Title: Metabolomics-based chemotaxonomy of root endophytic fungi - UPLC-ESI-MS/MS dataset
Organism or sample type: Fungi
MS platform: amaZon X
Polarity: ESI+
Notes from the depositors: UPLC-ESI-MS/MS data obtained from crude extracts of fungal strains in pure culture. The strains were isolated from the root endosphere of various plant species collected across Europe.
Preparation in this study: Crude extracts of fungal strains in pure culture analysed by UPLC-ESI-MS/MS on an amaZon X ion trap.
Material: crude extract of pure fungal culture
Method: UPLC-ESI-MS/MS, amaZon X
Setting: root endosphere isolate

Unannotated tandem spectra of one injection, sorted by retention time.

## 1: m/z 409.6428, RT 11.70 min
strong (>30%): 267.1544 309.1647 334.0983 335.0875 378.1086 391.2286
medium (5-30%): 265.1776 268.1890 307.1265 321.1955 336.0580 339.1040 349.2510 392.1595

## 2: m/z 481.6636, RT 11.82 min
strong (>30%): 355.1829 383.2121 465.2829
medium (5-30%): 283.1042 356.1942 463.1656 463.3391 464.3206
weak (<5%): 325.1662 339.0704 372.1745 437.2829 455.2451 462.1950

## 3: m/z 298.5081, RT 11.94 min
strong (>30%): 125.1161 184.8969 199.0215 213.1154 215.1465 229.1062 237.0641 241.2407 244.1794 248.0603 268.2834 271.2404 278.2268 279.1252

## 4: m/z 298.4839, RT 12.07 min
strong (>30%): 121.1020 125.0220 143.1115 157.0075 170.1470 185.1424 198.0843 224.0846 240.2809 252.9149 254.1406 269.2715 270.9908 278.1006

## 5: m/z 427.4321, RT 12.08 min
strong (>30%): 409.2890
medium (5-30%): 257.1855 267.2092 283.1492 285.1298 301.1111 311.2267 339.2587 381.2604 391.2638 410.2677
weak (<5%): 255.1212 382.3515 411.2253

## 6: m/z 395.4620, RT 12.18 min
strong (>30%): 269.1929 293.1887 311.2074 377.2837
medium (5-30%): 241.1201 251.1436 253.1856 271.1949 294.2089 307.2225 312.2309 325.2104 335.2415 378.2760

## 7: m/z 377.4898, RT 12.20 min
strong (>30%): 157.1013 159.1202 171.0788 197.1237 251.1317 253.1465 293.1681
medium (5-30%): 160.0999 172.1620 183.1198 185.1302 209.1006 211.1359 252.1620

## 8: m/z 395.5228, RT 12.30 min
strong (>30%): 311.1680 377.2768
medium (5-30%): 241.1566 251.1367 253.1704 269.2191 271.1733 283.1506 293.1757 297.2427 307.1853 325.2405 335.2316 378.2839

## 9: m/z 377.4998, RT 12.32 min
strong (>30%): 157.0964 159.0798 171.1129 197.1250 251.0853 253.1408 293.1984
medium (5-30%): 142.0923 160.1128 169.0544 183.0748 185.0798 199.0401 251.2477

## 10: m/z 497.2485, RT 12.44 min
strong (>30%): 283.0892 477.2302 478.2204 479.2950 480.3230
medium (5-30%): 413.2786 427.2828 433.2881 435.2308 436.2372 463.1610 465.2550 478.8689 481.2567

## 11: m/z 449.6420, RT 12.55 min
strong (>30%): 320.0844 413.2532 431.2275 432.3255 433.4134
medium (5-30%): 149.0668 161.1781 275.1298 331.0537 337.1365 387.0850 390.2692 406.3835 433.1524

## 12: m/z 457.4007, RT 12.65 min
strong (>30%): 200.2324 375.2874 376.2072 393.3134 394.2576 421.2924 437.2670 438.3658 439.2522
medium (5-30%): 245.0492 300.2501 315.1138 395.3249 440.2856

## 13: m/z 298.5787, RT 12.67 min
strong (>30%): 110.1157 175.0841 183.0529 187.2090 199.1181 221.0531 227.0700 255.1256 269.0694 271.0767 279.2012 280.0432 281.1799 296.1781

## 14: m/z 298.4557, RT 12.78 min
strong (>30%): 173.0216 183.9591 219.1464 227.1666 241.3030 250.9281 269.1625 270.2094 279.2330
medium (5-30%): 113.0847 166.0214 214.9904 278.1782 280.1122

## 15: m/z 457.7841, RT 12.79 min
strong (>30%): 366.4151
medium (5-30%): 212.2546 367.4065
weak (<5%): 213.2348

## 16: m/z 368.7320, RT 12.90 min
strong (>30%): 229.1275 324.3519 350.2020
medium (5-30%): 175.0841 176.1780 189.1469 243.2407 293.2093 296.0850 326.2094 344.3342 346.1930 346.7014 352.3675

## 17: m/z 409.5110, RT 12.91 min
strong (>30%): 267.1514 283.1511 284.1350 285.1339 391.2589
medium (5-30%): 249.1095 250.1868 265.1460 266.1382 307.1218 321.1590 351.1953 365.2097 392.2870

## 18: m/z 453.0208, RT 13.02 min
strong (>30%): 312.3660
medium (5-30%): 172.1352 309.0601 310.3783 313.3545 325.1073 411.1332 413.2237 432.9016 433.3149
weak (<5%): 295.0743 432.0579 432.5053 434.2053

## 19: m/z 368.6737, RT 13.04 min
strong (>30%): 324.3583 350.2330
medium (5-30%): 142.9649 175.0843 201.1155 236.1788 239.2404 281.1280 297.2886 309.1783 317.3045 320.9310 322.1600 345.3495

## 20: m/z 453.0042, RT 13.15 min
strong (>30%): 312.3857
medium (5-30%): 184.1542 309.1293 310.3331 313.3390 325.1625 411.1504 413.2480 433.4109 435.2856
weak (<5%): 295.1045 412.2668 431.7987 432.0562

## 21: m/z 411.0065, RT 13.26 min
strong (>30%): 393.2578
medium (5-30%): 175.0677 191.0463 215.1021 231.1618 267.1129 365.2272 375.3547 391.2296 392.2202 394.3350
weak (<5%): 125.0920 265.1248 309.2017

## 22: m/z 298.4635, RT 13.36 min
strong (>30%): 109.0217 119.0838 143.1167 148.1765 171.0624 184.9279 188.1471 200.0529 209.0219 210.0637 210.9281 225.0493 261.2407 279.2235

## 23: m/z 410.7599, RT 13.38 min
strong (>30%): 391.2484 393.2807
medium (5-30%): 175.0979 189.0492 191.0794 215.0326 265.1397 267.1507 269.1484 283.1519 285.1023 339.2046 392.2800 394.2980

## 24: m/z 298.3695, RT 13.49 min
strong (>30%): 202.1158 241.2718 253.2095 278.2407 280.0728 281.0534 296.2068
medium (5-30%): 111.1156 214.9592 235.1463 239.2089 243.2358 254.2010 261.0107

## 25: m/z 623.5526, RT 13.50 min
strong (>30%): 511.1889
medium (5-30%): 493.1962 494.2121 512.2037 513.1553 605.3419
weak (<5%): 477.2612 495.1524 553.3335 604.2188 606.4319 607.3491

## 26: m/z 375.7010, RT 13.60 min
strong (>30%): 249.1406 251.1205
medium (5-30%): 157.0858 159.1036 209.1107 223.1149 235.1286 250.1451 252.0952 263.1005 277.2170 291.1672 293.1519 305.1613

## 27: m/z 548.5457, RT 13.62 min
strong (>30%): 294.3123 370.2628 419.2953 529.2744 531.2925
medium (5-30%): 264.2441 292.2181 297.2224 300.3085 370.7481 433.2451 434.2073 530.2748 546.4259

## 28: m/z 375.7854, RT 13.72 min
strong (>30%): 249.1528 250.1425 251.1264
medium (5-30%): 157.0804 171.0558 183.0984 209.0676 223.1357 225.0989 235.2467 252.1138 264.1317 291.1606 305.1482

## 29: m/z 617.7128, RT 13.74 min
strong (>30%): 499.3091 601.1994
medium (5-30%): 226.1470 366.3249 393.3047 487.2838 511.4543 539.2050 555.3590 573.3409 594.9600 598.2189 598.4307 599.4165

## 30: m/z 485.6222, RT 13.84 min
strong (>30%): 255.1080 256.1273 291.2094 426.4023 442.1156 453.3767 466.4156 467.3907 468.4465 483.1917 483.6682
medium (5-30%): 261.2403 379.3661 469.1472

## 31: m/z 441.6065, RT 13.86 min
strong (>30%): 189.1806 201.1240 215.1542 233.1402 287.2046 295.2221 303.2059 423.3652
medium (5-30%): 149.1172 161.0306 187.0337 207.1469 235.1186 407.4601

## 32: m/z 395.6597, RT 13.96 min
strong (>30%): 269.1395 293.1808 311.1625 377.2767
medium (5-30%): 213.1586 251.1363 253.2253 270.1177 271.1599 283.1951 297.1700 307.1769 325.2416 378.2768

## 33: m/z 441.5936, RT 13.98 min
strong (>30%): 145.0383 163.1957 186.9513 199.0893 395.3206 422.2830 423.1583 423.3763 424.3303 425.2830
medium (5-30%): 147.0762 173.1720 354.1163 405.2696

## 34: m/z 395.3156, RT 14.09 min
strong (>30%): 293.2222 311.2047 377.2829
medium (5-30%): 241.1694 251.0926 268.1043 269.1168 307.1181 325.1801 335.2615 337.2157 375.2491 376.2558 378.2446

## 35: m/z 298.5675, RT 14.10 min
strong (>30%): 225.0891 225.9341 227.0218 253.2094 261.2017 281.0709
medium (5-30%): 105.9910 108.0209 134.1679 165.1779 173.2092 182.8979 256.1571 279.1163

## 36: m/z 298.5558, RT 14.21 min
strong (>30%): 144.9904 155.1152 252.8659 268.2407 279.0554
medium (5-30%): 125.0534 184.9577 213.0923 227.0199 242.1464 252.1156

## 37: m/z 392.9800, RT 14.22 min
strong (>30%): 148.9976 279.0496
medium (5-30%): 113.1517 150.0183 166.9731 260.1503 260.7366 268.1378 281.0898
weak (<5%): 112.8918 261.0444 279.8366 280.0492 375.3765

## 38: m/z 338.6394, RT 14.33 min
strong (>30%): 303.3114 321.2715
medium (5-30%): 111.1203 121.1284 135.1414 149.1732 163.1627 177.1830 191.1597 240.1869 254.2046 268.2053 304.3057 322.2772

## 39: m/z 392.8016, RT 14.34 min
strong (>30%): 148.9904 268.1581 279.0960
medium (5-30%): 113.1447 150.0212 166.9684 259.9960 260.3062 267.1507 269.1232 281.1520 309.1533 335.1481 375.1910

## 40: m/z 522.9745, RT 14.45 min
strong (>30%): 270.2955 298.3293
medium (5-30%): 271.3241 297.2684 299.3672
weak (<5%): 298.7417 435.0847

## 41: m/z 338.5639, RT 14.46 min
strong (>30%): 303.3040 321.2816
medium (5-30%): 121.0650 135.0973 149.1433 163.1129 177.1594 191.1649 212.1710 240.1830 247.2118 282.1872 304.2789 322.2373

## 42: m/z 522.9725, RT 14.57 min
strong (>30%): 270.2936 298.3038 465.3217
medium (5-30%): 197.0546 271.2858 296.3114 297.1269 299.2963 300.3602 322.2001 477.2701 478.2876 503.3229 506.3256

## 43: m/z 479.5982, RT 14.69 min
strong (>30%): 197.0686
medium (5-30%): 198.0493 249.1595 307.1823 310.9960 339.0002 352.2405 405.3004 433.3192 435.2925 460.3897 461.2441
weak (<5%): 181.0218 301.1477

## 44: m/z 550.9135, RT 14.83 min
strong (>30%): 298.3653 535.3439
medium (5-30%): 299.3234 505.2007 535.0801
weak (<5%): 283.1019 296.3128

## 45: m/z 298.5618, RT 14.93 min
strong (>30%): 238.9285 250.8033 252.1706 278.3032 282.2759
medium (5-30%): 183.9271 203.0525 230.1470 247.0967 266.9283 270.0531 270.3086

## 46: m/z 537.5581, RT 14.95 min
strong (>30%): 255.0899
medium (5-30%): 197.1125 213.0682 256.1344 491.3930

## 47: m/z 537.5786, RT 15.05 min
strong (>30%): 255.1097
medium (5-30%): 197.0524 198.0819 213.0179 256.1108 401.2621 479.3493 491.3162 497.2012
weak (<5%): 257.1614 297.0497 365.2406

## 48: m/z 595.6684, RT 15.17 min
strong (>30%): 255.1084 313.1450
medium (5-30%): 213.0449 271.1414 314.1628
weak (<5%): 256.1365

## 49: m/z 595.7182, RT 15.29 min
strong (>30%): 255.1181 313.1443
medium (5-30%): 256.0646 271.1074 314.1854
weak (<5%): 576.3181 577.3149

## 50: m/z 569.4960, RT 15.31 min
strong (>30%): 255.1164 271.1226 313.2476 371.1294 535.3328 551.4441 553.3252
medium (5-30%): 311.2389 312.2496 314.1397 457.1342 549.2701 550.4926 552.3621

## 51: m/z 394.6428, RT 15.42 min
strong (>30%): 134.1106 322.2103 323.2302
medium (5-30%): 135.1138 268.0645 282.2009 324.2413
weak (<5%): 114.9756 252.2324

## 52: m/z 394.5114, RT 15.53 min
strong (>30%): 268.1448 269.1477
medium (5-30%): 134.1000 199.0753 211.0832 227.1934 251.1396 253.1059 267.1413 323.2441 335.2643
weak (<5%): 241.1186 309.2122 336.1703

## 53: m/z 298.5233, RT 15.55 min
strong (>30%): 126.9594 186.2089 195.0843 213.1157 226.8024 230.9588 251.0780 254.1215 255.0844 269.2405 270.2718
medium (5-30%): 113.0243 225.0841 280.2413

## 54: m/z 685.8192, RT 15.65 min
strong (>30%): 329.1158 349.2407 405.2095 429.2573 431.3034 444.1472 468.2096 517.8043 554.1782 575.3353 598.1473 651.3972 677.3030 683.3967

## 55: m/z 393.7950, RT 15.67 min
strong (>30%): 134.0935 267.1188 268.1414 269.1483
medium (5-30%): 199.0714 211.1003 251.1725 309.1413 322.2525 323.2059 335.2195
weak (<5%): 213.1064 270.1218 377.1901

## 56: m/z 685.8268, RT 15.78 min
strong (>30%): 429.2576
medium (5-30%): 329.0296 371.2632 372.1782 373.1899 387.2241 405.2668 430.1502 431.2727 613.2765 617.3497 641.4050 683.3397
weak (<5%): 569.3969

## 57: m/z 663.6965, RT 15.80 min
strong (>30%): 551.2800 552.2410 607.3162
medium (5-30%): 336.1577 495.2255 496.2146 549.2438 608.2947
weak (<5%): 449.2887 489.3738 550.2602 661.4626

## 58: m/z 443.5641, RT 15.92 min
strong (>30%): 147.0362 175.0202 197.1614 229.1682 247.2100 261.1506 311.2631 323.1803 385.2945 386.3346 424.4080 425.2693 426.2293 427.1568

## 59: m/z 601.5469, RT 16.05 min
strong (>30%): 349.1267 599.3854
medium (5-30%): 319.2198 350.1972 351.2474 415.1545 434.0517 459.3294 471.3843 545.3726 583.3344 584.3945 585.3112
weak (<5%): 582.3935

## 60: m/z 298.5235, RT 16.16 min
strong (>30%): 191.1466 241.2717
medium (5-30%): 213.9865 253.2392 257.2411 268.3339 270.3326 280.1147
